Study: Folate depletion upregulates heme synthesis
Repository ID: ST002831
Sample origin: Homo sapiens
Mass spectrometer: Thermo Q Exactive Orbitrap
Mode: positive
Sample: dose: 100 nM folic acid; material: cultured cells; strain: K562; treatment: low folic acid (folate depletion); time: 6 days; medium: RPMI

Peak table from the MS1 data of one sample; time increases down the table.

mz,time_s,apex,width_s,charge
364.088,332,1.0e5,22,-
114.055,334,3.4e5,17,-
236.023,334,2.4e5,35,-
288.108,334,1.5e5,22,-
166.014,334,1.4e5,26,-
171.124,334,1.2e5,15,-
226.082,334,1.2e5,32,-
244.093,334,1.1e5,15,-
276.127,334,1.0e5,13,-
202.035,336,1.2e6,32,1
138.019,336,2.5e5,43,-
189.051,336,1.2e5,13,-
114.019,336,1.0e5,22,-
204.123,338,1.3e6,15,1
288.119,338,3.8e5,24,-
113.023,338,2.6e5,39,-
220.113,338,2.2e5,39,-
214.119,338,1.0e5,15,-
225.020,338,9.4e4,24,-
190.071,340,1.2e6,22,1
140.034,340,3.8e5,82,-
225.051,340,3.6e5,30,-
168.066,340,3.5e5,22,-
137.024,340,1.6e5,17,-
117.070,340,1.2e5,17,-
225.087,340,1.2e5,22,-
147.065,340,1.1e5,9,-
261.121,340,1.1e5,15,-
150.055,340,9.7e4,17,-
408.114,340,9.5e4,15,-
130.050,343,9.1e5,22,-
103.050,343,4.1e5,15,-
223.072,343,3.5e5,30,-
274.091,343,1.3e5,15,-
138.055,343,1.1e5,17,-
289.053,343,1.0e5,15,-
113.071,345,1.4e6,9,-
221.077,345,6.5e5,15,-
258.109,345,4.8e5,20,-
145.050,345,3.3e5,20,-
280.103,345,1.6e5,24,-
300.120,345,1.6e5,20,-
198.076,345,1.2e5,28,-
195.123,345,9.8e4,63,-
211.072,347,9.3e5,35,-
205.082,347,6.5e5,17,-
116.071,347,4.0e5,20,-
132.098,347,2.7e5,13,-
296.124,347,2.2e5,26,-
186.088,347,1.5e5,22,-
343.076,347,1.3e5,22,-
135.102,347,1.0e5,17,-
155.082,349,1.1e6,20,1
239.991,349,1.7e5,39,-
203.067,349,1.6e5,26,-
390.176,349,1.6e5,15,-
131.082,349,1.5e5,74,-
132.061,349,1.2e5,11,-
814.632,349,1.1e5,15,-
240.098,349,1.1e5,37,-
87.100,351,1.4e6,15,-
245.999,351,6.9e5,39,-
367.086,351,6.4e5,11,-
211.012,351,4.8e5,15,-
336.177,351,2.9e5,13,-
184.064,351,2.9e5,13,-
124.040,351,2.2e5,59,-
86.099,351,2.2e5,13,-
350.108,351,1.9e5,26,-
263.077,351,1.5e5,22,-
444.150,351,1.4e5,17,-
179.107,351,1.2e5,61,-
298.076,351,9.5e4,9,-
270.061,351,9.4e4,28,-
92.110,353,1.1e6,17,-
176.092,353,1.0e6,17,1
190.082,353,5.0e5,30,-
219.061,353,3.6e5,22,-
89.107,353,2.0e5,54,-
425.301,353,1.5e5,22,-
132.143,353,1.3e5,13,-
353.192,353,1.3e5,9,-
289.140,353,1.2e5,74,-
138.116,353,1.2e5,13,-
137.046,353,1.1e5,17,-
217.082,356,6.8e5,24,-
130.159,356,6.8e5,24,1
132.108,356,3.1e5,7,-
276.119,356,1.1e5,11,-
759.572,356,1.0e5,22,-
264.108,356,9.9e4,17,-
245.113,358,3.6e5,30,-
140.082,358,3.1e5,20,-
122.072,358,2.5e5,15,-
433.332,358,1.4e5,83,-
159.117,358,1.2e5,54,-
141.139,358,1.1e5,13,-
272.077,360,9.8e5,35,1
215.067,360,8.2e5,20,-
239.066,360,4.3e5,76,-
